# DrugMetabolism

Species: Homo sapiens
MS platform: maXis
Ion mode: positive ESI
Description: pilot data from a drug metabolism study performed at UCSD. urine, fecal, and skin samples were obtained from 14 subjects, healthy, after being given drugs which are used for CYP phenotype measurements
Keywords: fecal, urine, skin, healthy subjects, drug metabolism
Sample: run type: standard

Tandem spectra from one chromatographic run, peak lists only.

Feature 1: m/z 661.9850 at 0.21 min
strong (>30%): 659.9836
medium (5-30%): 80.9465 226.9531 475.9979 530.7763 562.7711 564.7761 622.0219 661.9874
weak (<5%): 256.9628 324.8920 400.8111 478.7756 660.1876

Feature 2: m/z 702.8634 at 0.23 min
strong (>30%): 644.0105
medium (5-30%): 226.9535 362.9325 430.9199 645.0153
weak (<5%): 158.9641 399.7824 430.8788 442.8008 450.7902 501.3368 566.9111 643.8552 646.0120

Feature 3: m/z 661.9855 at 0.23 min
strong (>30%): 659.9890 661.9778
medium (5-30%): 155.9698 158.9651 227.9665 304.8989 476.0088 507.8309 528.8838 543.8615 558.0087 580.8558 591.8271 622.0252

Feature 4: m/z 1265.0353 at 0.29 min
strong (>30%): 644.0075
medium (5-30%): 525.8674 644.9678 645.0234 808.6919 868.8118 974.2307 1069.5153 1089.7324 1104.6924 1178.5732
weak (<5%): 646.0008 1115.4420 1208.5400

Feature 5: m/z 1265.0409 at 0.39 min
strong (>30%): 644.0129
medium (5-30%): 141.0115 643.7703 648.7610 732.3868 867.2053 1001.1109 1022.3567 1033.3906 1079.8424 1089.3677 1093.2833 1109.7954 1121.2922

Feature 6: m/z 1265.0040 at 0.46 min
strong (>30%): 644.0083
medium (5-30%): 226.9609 643.8337 644.8160 645.0181 646.0196 823.1996 884.6652 1094.1803
weak (<5%): 582.0310 638.6734 648.4122 857.2245 1119.0763

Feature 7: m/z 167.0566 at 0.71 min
strong (>30%): 167.0582
medium (5-30%): 84.9597 125.9856
weak (<5%): 97.0268 107.0849 110.0353 119.9421 143.9969 156.0503

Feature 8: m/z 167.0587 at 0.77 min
strong (>30%): 167.0573
medium (5-30%): 84.9593 110.0364
weak (<5%): 143.9985

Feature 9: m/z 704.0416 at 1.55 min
strong (>30%): 644.0104
medium (5-30%): 641.0153 645.0133
weak (<5%): 132.9906 272.2462 496.7223 526.7864 562.7559 566.8322 600.2645 603.0480 632.3433 646.0253 647.0195

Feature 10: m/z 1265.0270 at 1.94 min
strong (>30%): 644.0096 645.0143
medium (5-30%): 140.0677 263.2005 518.9828 648.1808 787.7119 812.9066 878.2758 1024.7582 1028.6360 1069.4523
weak (<5%): 812.6926 1000.9779

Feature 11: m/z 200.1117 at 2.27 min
strong (>30%): 114.9590 138.0702 139.0698 149.0885 165.0503 166.0555 169.9544 200.1086

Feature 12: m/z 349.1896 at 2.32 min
strong (>30%): 349.1858
medium (5-30%): 158.9625 228.9008 282.8396 297.1387
weak (<5%): 200.9342 286.2673

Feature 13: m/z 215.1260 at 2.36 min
strong (>30%): 215.1261
weak (<5%): 80.9498

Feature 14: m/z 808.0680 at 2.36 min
strong (>30%): 644.0131
medium (5-30%): 158.9589 185.0327 260.9528 478.8884 484.7724 580.6775 643.9510 645.0273 650.8117 665.9081 709.6375 710.1179 770.2773

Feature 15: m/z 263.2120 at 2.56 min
strong (>30%): 261.2051 263.2117
medium (5-30%): 199.1131 200.1150 201.1282 202.1326
weak (<5%): 133.0625 157.0643 185.0939 203.1321

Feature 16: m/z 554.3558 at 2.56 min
strong (>30%): 258.1899 261.2056
medium (5-30%): 226.9295 259.1935 260.1931 262.2060 287.1546 392.7541 452.8109 466.0274 475.8600 496.8266 552.3422 554.3598

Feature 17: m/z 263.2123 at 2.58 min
strong (>30%): 261.2061 263.2130
medium (5-30%): 133.0659 199.1124 200.1156 202.1326
weak (<5%): 145.0622 146.0717 157.0648 159.0830 166.0779 201.1261 227.1444 240.9085

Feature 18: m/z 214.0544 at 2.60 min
strong (>30%): 196.0448 214.0552
medium (5-30%): 125.9870 166.0854 180.0117 197.0537
weak (<5%): 80.9478 96.8706 115.9584 160.1730 198.0479 204.9308

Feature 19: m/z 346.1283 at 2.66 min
strong (>30%): 344.1092
medium (5-30%): 149.0745 198.0598 285.1267 296.1094
weak (<5%): 123.0677 200.0669 202.8793 203.0995 243.1163 250.1029 279.0973 306.0705 311.1274

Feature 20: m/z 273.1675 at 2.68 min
strong (>30%): 273.1675
medium (5-30%): 271.1443
weak (<5%): 145.2741

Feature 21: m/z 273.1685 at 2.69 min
strong (>30%): 273.1708
medium (5-30%): 188.9635 207.0224
weak (<5%): 192.9491

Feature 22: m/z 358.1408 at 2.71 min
strong (>30%): 358.1407
medium (5-30%): 80.9454 83.0500 122.0590 147.0816 157.0650 164.0593 236.8478 236.9260 239.0599 284.1047 299.1233 330.1498 343.1171

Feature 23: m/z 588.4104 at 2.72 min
strong (>30%): 588.4114
medium (5-30%): 218.9283 316.8998 456.7053
weak (<5%): 90.9787 240.9602 262.9114 321.8853 325.8346 343.2494 398.1144 437.8535 496.0895 586.1647

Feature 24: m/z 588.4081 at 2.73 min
strong (>30%): 588.4140
medium (5-30%): 107.0667 230.8482 267.9366 291.1122 324.9177 333.0009 438.8735 467.9026 501.5623 502.9796 510.5434 543.9342 586.0502

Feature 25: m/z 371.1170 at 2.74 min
strong (>30%): 298.1190 371.1178
medium (5-30%): 163.0108 190.0828 199.8705 220.0420 225.0902 228.0848 267.1305 279.1006 313.1576 328.0021 344.1098 355.1321

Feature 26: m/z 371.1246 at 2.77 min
strong (>30%): 190.0846 191.0883 204.0291 221.0309
medium (5-30%): 188.0661 205.0345 220.0386 222.0359 223.0285 298.1182 313.1378 351.0811 353.1058 369.1267

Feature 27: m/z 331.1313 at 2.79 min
strong (>30%): 331.1317
medium (5-30%): 182.0650 329.1147
weak (<5%): 120.0784 149.0717 150.0898 151.0938 258.1352 273.1585 283.1290 297.1481 298.1494 300.1682 316.1056

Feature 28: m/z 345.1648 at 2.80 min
strong (>30%): 345.1658
medium (5-30%): 151.0992 198.0589 343.1490
weak (<5%): 136.0763 149.0716 168.1016 179.0289 180.0478 283.0916 286.1444 298.1147 313.1468 315.1169

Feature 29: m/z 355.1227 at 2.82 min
strong (>30%): 149.0666 297.1460 355.1231
medium (5-30%): 162.0797 252.1138 256.1416 281.1503 282.1201 283.1262 285.1464 288.9243 292.0392 300.1677 330.9250

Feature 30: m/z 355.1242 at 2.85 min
strong (>30%): 282.1278 297.1495 355.1238
medium (5-30%): 120.0813 149.0721 211.1109 248.9124 282.1562 285.1413 296.1393 298.1524 299.1570 300.1671 353.1558

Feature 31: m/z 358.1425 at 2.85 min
strong (>30%): 358.1461
medium (5-30%): 163.0755 202.1184 221.9387 253.9205 284.1120 285.1412 286.1425 297.1504 299.1584 300.1637 356.1250
weak (<5%): 166.0979 255.1369

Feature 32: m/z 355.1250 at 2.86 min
strong (>30%): 297.1532 355.1230
medium (5-30%): 152.0913 162.0759 191.8912 254.1280 267.1342 282.1240 283.1277 298.1569 300.1709
weak (<5%): 226.9801 255.1366 296.1356

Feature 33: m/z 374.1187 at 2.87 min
strong (>30%): 312.1013 374.1199
medium (5-30%): 220.9247 271.0764 325.0142 326.1194 326.9575 336.8850 338.9959 342.0927 372.1899
weak (<5%): 260.8557

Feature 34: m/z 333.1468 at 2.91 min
strong (>30%): 182.0634 333.1460
medium (5-30%): 150.0935 152.0911 183.0666 300.1659 331.1299
weak (<5%): 120.0802 151.1004 153.0914 168.1018 230.1308 298.1480 299.1539

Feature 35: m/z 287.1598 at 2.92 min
strong (>30%): 287.1603
medium (5-30%): 272.1393
weak (<5%): 122.9437 136.0726 137.0731 222.8667 247.0680 257.1060 273.1376 283.0871 284.0932 284.1418 285.1465

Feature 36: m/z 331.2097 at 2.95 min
strong (>30%): 182.0641 331.2103
medium (5-30%): 80.9480 149.0722 150.0912 151.1001 152.0836 272.1468 283.1230 296.1330 298.1535 300.1116 316.1082 329.1199

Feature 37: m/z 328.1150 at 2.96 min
strong (>30%): 328.1121
medium (5-30%): 150.0918
weak (<5%): 120.0790 151.0936 180.0461 269.1306 280.1052 295.0866 295.1370 298.0638 307.2122 313.0853 314.0673 326.0986

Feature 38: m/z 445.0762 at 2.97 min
strong (>30%): 182.0632
medium (5-30%): 83.0148 151.0988 158.1166 183.0639 240.9118 262.8446 303.1090 310.8452 312.0497 328.0729 343.0998 364.9647 413.2137

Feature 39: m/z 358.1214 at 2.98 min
strong (>30%): 296.1029 299.1214 358.1226
medium (5-30%): 164.9315 268.1067 283.1380 286.1460 297.1088 310.1182 311.0735 311.1209 313.1352 326.0980 327.0987

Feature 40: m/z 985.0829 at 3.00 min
strong (>30%): 364.0638
medium (5-30%): 334.0526 336.0531 365.0691 366.0609 644.0149 645.0121
weak (<5%): 169.1386 282.0581 335.0544 367.0671 382.0718 382.1608 532.9632

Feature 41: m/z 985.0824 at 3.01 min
strong (>30%): 364.0634 644.0057
medium (5-30%): 334.0483 336.0547 365.0674 366.0634 367.0620
weak (<5%): 158.9639 364.1170 643.9526 645.0159 646.6318 744.0569 777.9059

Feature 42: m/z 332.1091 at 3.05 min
strong (>30%): 330.1116 332.1090
medium (5-30%): 295.1423
weak (<5%): 213.0877 227.1051 248.0572 253.1062 254.1131 289.0854 291.0801 294.1342 296.1473 313.0818

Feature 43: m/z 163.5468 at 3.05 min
strong (>30%): 83.0477 89.0405 99.0615 115.0416 137.0548 139.9775 155.0337 159.1191

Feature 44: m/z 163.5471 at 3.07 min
strong (>30%): 96.0376 98.0477 103.0288 122.0429 137.0605 151.0493

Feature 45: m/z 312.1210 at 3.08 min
strong (>30%): 312.1215
medium (5-30%): 271.0951 276.1454 277.1511 310.1023
weak (<5%): 159.0197 192.8533 193.0857 208.1098 220.9934 229.0696 269.0838 270.0944 295.0973

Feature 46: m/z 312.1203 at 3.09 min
strong (>30%): 312.1212
medium (5-30%): 230.0674 277.1524 310.0920
weak (<5%): 123.0407 163.0213 190.8508 213.0102 232.0590 236.1310 270.0901 285.1035 286.7998 310.0224

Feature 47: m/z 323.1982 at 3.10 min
strong (>30%): 291.1182 323.1961
medium (5-30%): 180.9677 209.0622 213.1253 215.0980 237.0847 244.0360 249.0760 284.0605 285.0641 288.2221 290.1090 309.0511

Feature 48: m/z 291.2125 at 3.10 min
strong (>30%): 291.2166
medium (5-30%): 206.1455 213.1319 215.1437 274.2171 275.2184
weak (<5%): 138.0082 172.0878 201.0657 223.1270 233.1129 266.0921 270.2827 287.0698

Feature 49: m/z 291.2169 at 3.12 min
strong (>30%): 291.2156
medium (5-30%): 84.9596 105.0316 121.0074 152.9742 153.0024 171.0137 220.9025 223.1216 224.1134 247.9877 256.1689 273.2058 274.1960

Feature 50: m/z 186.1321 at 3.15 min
strong (>30%): 127.0972 145.1065 163.1172 181.1252
medium (5-30%): 75.0201 85.0461 89.0403 144.9200 161.9450 164.1224 165.0330 165.1107 181.0103 186.1325

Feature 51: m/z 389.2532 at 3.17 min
strong (>30%): 389.2523
medium (5-30%): 80.9454 147.0075 267.0776 286.9367 348.9817 358.0063 369.1777
weak (<5%): 387.1775

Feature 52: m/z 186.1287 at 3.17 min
strong (>30%): 163.1178
medium (5-30%): 75.0248 77.0046 97.9896 111.0627 127.0926 143.0856 144.9942 146.1014 164.1190 181.0154 181.0870 181.9512 186.1318

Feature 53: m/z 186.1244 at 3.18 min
strong (>30%): 145.1033 163.1160
medium (5-30%): 84.9621 126.0950 127.0919 128.0921 144.9891 157.9758 163.0088 164.1007 181.1248

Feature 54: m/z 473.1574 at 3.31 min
strong (>30%): 300.1671 473.1587
medium (5-30%): 278.0882 297.1492 301.1931 315.1165 324.1391 327.1597 328.1173 382.1741 404.9432 440.1811 471.1246 471.1488

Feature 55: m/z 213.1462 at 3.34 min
strong (>30%): 213.1468
medium (5-30%): 114.9514 145.0448 150.0598 152.9363

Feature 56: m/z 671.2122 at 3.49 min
strong (>30%): 297.1494 300.1630 328.1142 331.1310
medium (5-30%): 83.0204 282.1234 310.1190 328.8923 329.1154 416.7124 488.8524 570.7996 623.0267 671.2089

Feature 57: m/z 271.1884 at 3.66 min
strong (>30%): 271.1891
medium (5-30%): 139.0717 181.0505 194.8613 242.9509 255.1620 256.1533
weak (<5%): 171.0815 206.9287 237.1500

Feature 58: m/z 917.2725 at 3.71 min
strong (>30%): 296.2579 297.2589
medium (5-30%): 83.0211 297.2296 315.1538 454.8140 492.2805 563.8516 697.7672 719.7007 795.6102 799.6339 810.6204 852.5312

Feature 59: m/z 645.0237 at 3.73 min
strong (>30%): 202.1046 292.8659 293.1750 382.9886 405.7584 466.7513 470.1287 471.1949 481.8403 492.9866 499.2932 508.8002 600.0880 602.0028

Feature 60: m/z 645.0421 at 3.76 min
strong (>30%): 82.9452 194.0085 214.8382 305.0795 351.0000 391.3744 442.9321 462.1013 467.8689 472.7710 517.8285 539.0086 539.9926 587.8522

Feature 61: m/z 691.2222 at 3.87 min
strong (>30%): 296.1032 299.1223 314.1436
medium (5-30%): 298.1123 299.0599 300.1229 301.1263 311.1132 315.1483 320.8777 444.7328 549.2596 555.0196 688.2008

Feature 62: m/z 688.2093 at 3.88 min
strong (>30%): 296.1033 299.1240 311.1269 314.1492
medium (5-30%): 281.0760 297.1009 300.1239 315.1489 688.2120
weak (<5%): 84.0423 122.9368 312.1393 631.1473 640.9534

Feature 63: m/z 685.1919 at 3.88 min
strong (>30%): 296.1031
medium (5-30%): 297.1093 298.1182 299.1227 311.1245 314.1606
weak (<5%): 83.0213 102.8937 177.1171 185.0707 324.7971 345.8503 495.1787 528.6978

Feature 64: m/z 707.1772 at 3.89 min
strong (>30%): 318.0848 644.0095
medium (5-30%): 319.0855 321.0998 485.0305 558.8249 645.0192 646.2482
weak (<5%): 90.9758 251.1966 288.1547 442.7746 562.9607 613.1567

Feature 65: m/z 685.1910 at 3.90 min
strong (>30%): 296.1050 297.1041 299.1227 311.1299
medium (5-30%): 168.0581 178.9580 197.7647 225.0874 311.0623 314.1464 455.9302 466.9962 563.9471 564.6819

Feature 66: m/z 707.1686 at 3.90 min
strong (>30%): 644.0124
medium (5-30%): 227.1723 318.0974 319.0942 321.1104 334.2071 335.8337 376.8978 432.1522 448.9755 578.7714 640.8298 644.2195 645.0107

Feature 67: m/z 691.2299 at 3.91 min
strong (>30%): 296.1025 299.1223
medium (5-30%): 289.9330 297.1055 298.1537 300.1217 311.1297 314.1476 427.8054 513.0076 583.9860 632.8773 689.2121 691.2289

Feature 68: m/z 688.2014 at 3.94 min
strong (>30%): 296.1027 299.1231
medium (5-30%): 193.0052 196.8682 226.0888 297.1130 298.1095 300.1222 311.1240 312.1349 313.1358 314.1428 447.0906 685.3531

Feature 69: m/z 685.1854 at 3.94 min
strong (>30%): 296.1035 299.1219
medium (5-30%): 90.9706 122.9360 281.0762 297.1078 300.1323 311.1306 313.1162 314.1459 339.2636 566.9461 580.9955 667.9689

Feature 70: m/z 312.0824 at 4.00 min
strong (>30%): 312.0836
medium (5-30%): 192.8533 192.9215 237.0983 269.0611 272.0781 282.8752 291.1010 297.0613 298.0585 304.3552

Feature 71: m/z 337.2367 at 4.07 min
strong (>30%): 337.2407
medium (5-30%): 229.1893 263.1979 276.1705
weak (<5%): 195.0004 279.2016 335.1880

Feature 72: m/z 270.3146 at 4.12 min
strong (>30%): 270.3177
medium (5-30%): 210.9718 224.9911
weak (<5%): 171.9046 255.1573

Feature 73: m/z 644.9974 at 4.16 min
strong (>30%): 124.0799 265.9225 286.8450 329.1138 330.1331 331.1245 343.7963 462.8864 572.7239 596.7606 632.3848 641.3318 642.3303 643.3386

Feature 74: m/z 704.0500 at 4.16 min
strong (>30%): 644.0107
medium (5-30%): 151.9799 158.9610 335.8452 424.7947 469.0255 506.7028 521.9578 545.7984 560.7039 562.3118 623.6375 645.0281 662.0331

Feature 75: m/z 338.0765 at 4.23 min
strong (>30%): 82.9474 237.9515 238.8973 265.1450 293.1383 294.1640 338.0736
medium (5-30%): 336.2572

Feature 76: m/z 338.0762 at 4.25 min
strong (>30%): 115.1111 206.8840 218.8541 305.0781 338.0753
medium (5-30%): 148.9386 252.9315 295.0796

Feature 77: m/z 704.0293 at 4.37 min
strong (>30%): 644.0115
medium (5-30%): 84.9111 509.1216 524.3843 570.4779 571.0900 576.0731 589.0341 600.6742 624.0105 644.8937 645.0131 685.9761 701.3868

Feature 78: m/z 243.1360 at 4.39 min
strong (>30%): 243.1363
medium (5-30%): 166.0250 184.8337 206.2014

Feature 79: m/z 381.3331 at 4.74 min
strong (>30%): 381.3292
medium (5-30%): 121.1044 196.2353 226.9741 278.9190 292.8145 339.1348 361.2998 363.3135 364.3239 375.0447

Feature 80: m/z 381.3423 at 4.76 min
strong (>30%): 258.9340 363.3129
medium (5-30%): 248.9492 277.9621 318.9271 361.2185 379.2900

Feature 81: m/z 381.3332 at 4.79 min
strong (>30%): 381.3289
medium (5-30%): 80.9449 82.9471 139.0239 171.0752 183.0323 216.9306 230.9915 249.2172 338.2281 350.2261 359.2313 370.0231 379.2422

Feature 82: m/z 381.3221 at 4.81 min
strong (>30%): 107.9655 239.2210 241.1552 276.8853 283.2148 305.8497 309.7583 320.8691 321.2428 379.2417

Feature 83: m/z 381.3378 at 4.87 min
strong (>30%): 128.9572 252.8988 267.0307 269.8597 282.8605 315.1868 319.9202 339.2236 343.1939 360.9134 363.3243 365.2616 379.2077

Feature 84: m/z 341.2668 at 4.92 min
strong (>30%): 341.2700
medium (5-30%): 80.9452 82.0909 194.0136 280.9001 296.0981 325.2953 339.2879

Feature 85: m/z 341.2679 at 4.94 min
strong (>30%): 341.2697
medium (5-30%): 86.0565 216.9190 281.2436 299.2861 321.1525 326.1271 339.1722

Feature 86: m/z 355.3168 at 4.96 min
strong (>30%): 331.3041 332.3088
medium (5-30%): 75.0242 77.0029 85.1018 99.0593 107.0519 135.0859 147.0833 276.2503 313.2987 330.2195 349.3097 353.2913

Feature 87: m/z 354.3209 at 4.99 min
strong (>30%): 331.3040 354.3236
medium (5-30%): 79.0228 81.0680 114.0847 214.9158 255.2121 259.0239 295.2786 313.2935 314.2988 332.2783 332.3095 347.7419

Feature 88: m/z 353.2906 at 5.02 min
strong (>30%): 331.3022
medium (5-30%): 75.0244 85.1037 105.0521 111.1126 131.0900 147.0827 164.9341 245.2008 295.2780 310.3322 313.2873 332.3014 349.3168

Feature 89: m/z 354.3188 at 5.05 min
strong (>30%): 313.3017 331.3026 354.3191
medium (5-30%): 75.0265 77.0045 117.0731 129.0612 129.0736 131.0889 147.0815 266.1181 295.2909 296.2851 332.3043

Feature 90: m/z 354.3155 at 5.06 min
strong (>30%): 313.2911 331.3021
medium (5-30%): 75.0236 77.0047 99.0623 117.0746 145.1034 147.0817 231.2127 295.2892 327.9539 332.3140 337.3152 349.2831

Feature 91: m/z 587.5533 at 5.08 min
strong (>30%): 587.5470
medium (5-30%): 90.9764 192.9712 312.8488 408.7081 448.7373 529.1887
weak (<5%): 200.9465 363.7856 415.2769
